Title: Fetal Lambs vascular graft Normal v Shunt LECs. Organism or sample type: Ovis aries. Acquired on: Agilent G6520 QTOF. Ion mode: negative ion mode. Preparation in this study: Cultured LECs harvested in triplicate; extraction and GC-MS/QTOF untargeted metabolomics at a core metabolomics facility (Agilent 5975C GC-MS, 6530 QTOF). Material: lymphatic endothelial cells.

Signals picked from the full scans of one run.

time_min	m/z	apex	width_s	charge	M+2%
18.27	289.034	1.5e3	8	-	-
18.29	511.006	1.4e3	5	-	-
18.29	495.043	1.1e3	10	-	-
18.29	436.864	1.0e3	22	-	-
18.30	194.877	1.3e3	16	-	-
18.30	199.041	1.1e3	11	-	-
18.30	161.004	9.7e2	59	-	-
18.30	434.868	9.1e2	14	-	-
18.32	427.010	1.9e3	8	-	-
18.32	196.035	1.7e3	11	-	-
18.32	219.018	1.5e3	10	-	-
18.32	436.855	1.0e3	6	-	-
18.32	152.044	9.9e2	17	-	-
18.34	411.046	2.3e3	8	-	-
18.34	396.057	1.6e3	10	-	-
18.34	278.947	9.7e2	6	-	-
18.35	421.000	9.0e2	8	-	-
18.37	196.877	9.1e2	10	-	-
18.39	978.056	1.7e3	10	-	-
18.40	663.981	2.1e3	16	1	-
18.40	438.855	1.2e3	31	-	-
18.40	962.088	9.7e2	9	-	-
18.40	256.895	8.8e2	15	-	-
18.42	1040.040	2.1e3	107	-	-
18.42	293.996	1.8e3	20	-	-
18.42	807.990	1.4e3	105	-	-
18.44	73.030	2.2e3	12	-	-
18.44	972.061	1.3e3	9	1	-
18.44	112.012	1.3e3	16	-	-
18.44	408.859	1.1e3	31	-	-
18.44	222.025	9.8e2	42	-	-
18.44	422.844	9.1e2	10	-	-
18.45	781.024	1.3e3	13	-	-
18.45	761.040	1.3e3	9	-	-
18.45	156.000	9.1e2	13	-	-
18.47	802.032	1.8e3	14	-	-
18.47	540.056	1.3e3	11	-	-
18.47	445.185	1.0e3	11	-	-
18.47	290.967	1.0e3	17	-	-
18.47	252.901	9.9e2	6	-	-
18.47	414.813	9.7e2	10	-	-
18.47	679.970	9.7e2	14	-	-
18.47	172.830	8.8e2	98	-	-
18.49	241.977	1.6e3	14	-	-
18.49	158.921	1.2e3	13	-	-
18.49	425.090	9.6e2	10	-	-
18.50	820.041	2.0e3	12	1	-
18.50	272.956	1.7e3	12	-	-
18.50	426.020	1.6e3	13	-	-
18.50	657.978	9.1e2	11	-	-
18.52	278.943	9.0e2	10	-	-
18.54	479.063	1.4e3	11	-	-
18.54	265.028	1.2e3	21	-	-
18.55	952.019	2.0e3	9	1	-
18.55	438.858	1.0e3	9	-	-
18.57	972.028	1.4e3	7	-	-
18.57	199.168	1.1e3	15	-	-
18.57	398.990	1.0e3	9	-	-
18.59	252.905	1.0e3	9	-	-
18.60	1136.033	1.9e3	6	1	-
18.60	383.031	1.5e3	14	-	-
18.62	222.940	2.0e3	15	-	-
18.62	391.024	1.2e3	6	-	-
18.64	287.962	9.8e2	11	-	-
18.65	384.002	1.7e3	8	-	-
18.65	416.902	1.7e3	11	-	-
18.65	171.138	1.5e3	119	-	-
18.65	456.937	1.1e3	10	-	-
18.65	293.016	1.0e3	7	-	-
18.67	364.911	1.3e3	7	-	-
18.67	438.853	1.2e3	9	-	-
18.67	209.004	1.1e3	26	-	-
18.67	284.935	9.7e2	9	-	-
18.69	228.949	1.9e3	16	-	-
18.69	366.934	1.7e3	13	-	-
18.69	194.879	1.5e3	25	-	-
18.69	410.852	1.4e3	59	-	-
18.69	314.956	1.2e3	10	-	-
18.69	304.921	1.1e3	8	-	-
18.70	472.899	2.3e3	13	1	-
18.70	454.892	1.5e3	11	-	-
18.70	408.862	1.1e3	40	-	-
18.70	199.173	9.2e2	6	-	-
18.72	414.945	2.1e3	13	-	-
18.72	382.924	1.0e3	4	-	-
18.74	424.848	9.6e2	7	-	-
18.74	264.957	9.5e2	7	-	-
18.74	398.983	9.4e2	6	-	-
18.75	78.959	2.3e3	17	-	-
18.75	490.914	1.1e3	8	-	-
18.75	227.203	9.9e2	14	-	-
18.77	256.897	1.2e3	41	-	-
18.77	412.837	1.0e3	16	-	-
18.77	302.992	9.5e2	7	-	-
18.79	252.907	1.2e3	11	-	-
18.80	301.005	1.5e3	10	-	-
18.80	341.942	1.1e3	6	-	-
18.80	342.947	9.9e2	6	-	-
18.82	424.840	1.1e3	17	-	-
18.84	256.235	1.2e3	70	-	-
18.84	496.886	1.1e3	29	-	-
18.87	258.920	1.8e3	18	-	-
18.87	166.022	1.8e3	15	-	-
18.87	117.018	1.4e3	12	-	-
18.87	438.855	1.2e3	16	-	-
18.89	433.294	2.1e3	17	-	-
18.89	336.895	1.5e3	14	-	-
18.89	276.947	1.0e3	23	-	-
18.89	691.974	1.0e3	19	-	-
18.89	396.854	9.8e2	14	1	-
18.89	396.218	9.1e2	37	-	-
18.90	232.925	1.7e3	13	-	-
18.90	192.882	1.5e3	66	-	-
18.90	292.891	1.5e3	12	-	-
18.90	216.924	9.4e2	47	-	-
18.90	429.242	8.9e2	22	-	-
18.92	254.901	1.8e3	49	-	-
18.92	229.009	1.3e3	52	-	-
18.92	278.944	1.1e3	13	-	-
18.94	122.968	1.4e3	19	-	-
18.94	173.957	1.4e3	19	-	-
18.94	194.937	1.3e3	25	-	-
18.94	155.947	9.1e2	33	-	-
18.95	116.962	1.3e3	31	-	-
18.95	412.831	9.3e2	8	-	-
18.97	256.238	1.0e3	17	-	-
18.97	250.019	9.4e2	9	-	-
18.99	174.955	1.2e3	9	-	-
18.99	209.006	1.0e3	17	-	-
18.99	311.168	8.8e2	57	-	-
19.02	234.914	1.7e3	14	-	-
19.04	352.969	1.3e3	21	-	-
19.05	408.858	1.3e3	25	-	-
19.05	171.134	1.2e3	11	-	-
19.05	438.864	1.2e3	6	1	-
19.05	422.843	1.1e3	10	-	-
19.05	416.895	9.2e2	6	-	-
19.07	194.879	1.6e3	11	-	-
19.07	424.838	1.3e3	44	-	-
19.09	278.941	2.1e3	15	-	-
19.09	174.950	2.0e3	20	-	-
19.10	278.937	2.2e3	9	-	-
19.10	180.907	9.0e2	10	-	-
19.12	138.980	1.0e3	9	-	-
19.12	524.917	9.8e2	9	-	-
19.14	438.859	1.4e3	17	-	-
19.14	418.876	1.3e3	11	-	-
19.15	437.876	9.2e2	5	-	-
19.17	635.957	1.3e3	9	-	-
19.17	637.966	1.2e3	6	-	-
19.17	412.848	1.0e3	13	-	-
19.17	218.925	8.8e2	12	-	-
19.19	194.876	1.7e3	11	-	-
19.19	245.956	9.9e2	14	-	-
19.19	243.966	9.0e2	23	-	-
19.20	558.063	1.0e3	55	-	-
19.20	245.953	9.6e2	15	-	-
19.22	437.013	1.1e3	11	-	-
19.22	612.006	1.0e3	5	-	-
19.24	323.928	1.1e3	9	-	-
19.24	272.957	9.4e2	14	-	-
19.24	890.047	8.8e2	10	-	-
19.25	463.017	1.8e3	8	-	-
19.25	290.965	9.7e2	10	-	-
19.27	328.043	2.1e3	10	-	-
19.27	897.011	2.0e3	11	1	-
19.27	891.008	1.8e3	8	1	-
19.27	467.975	1.1e3	12	-	-
19.27	508.009	1.0e3	11	1	-
19.29	434.870	1.1e3	11	-	-
19.29	511.985	1.1e3	11	-	-
19.30	581.973	2.3e3	11	-	-
19.30	529.994	2.1e3	11	-	-
19.30	607.973	1.0e3	13	-	-
19.30	436.055	9.6e2	14	-	-
19.32	450.005	1.3e3	5	-	-
19.32	227.200	1.0e3	51	-	-
19.35	234.915	1.7e3	38	-	-
19.35	866.007	1.2e3	30	-	-
19.35	222.027	1.0e3	46	-	-
19.35	323.930	8.9e2	9	-	-
19.37	378.990	1.3e3	28	-	-
19.37	294.992	1.0e3	8	-	-
19.39	248.970	2.3e3	41	-	-
19.39	194.885	1.8e3	6	-	-
19.39	440.855	1.2e3	50	-	-
19.39	209.006	1.1e3	29	-	-
19.39	218.927	9.5e2	7	-	-
19.40	372.970	1.3e3	16	-	-
19.40	478.890	9.4e2	16	-	-
19.42	143.107	1.5e3	106	-	-
19.42	196.876	1.3e3	17	-	-
19.45	412.831	1.5e3	10	-	-
19.45	346.058	1.1e3	7	-	-
19.45	407.280	9.3e2	24	-	-
19.47	397.535	1.0e3	8	-	-
19.47	250.021	9.4e2	23	-	-
19.49	194.935	1.7e3	12	-	-
19.49	229.010	1.3e3	26	-	-
19.49	259.021	9.3e2	7	-	-
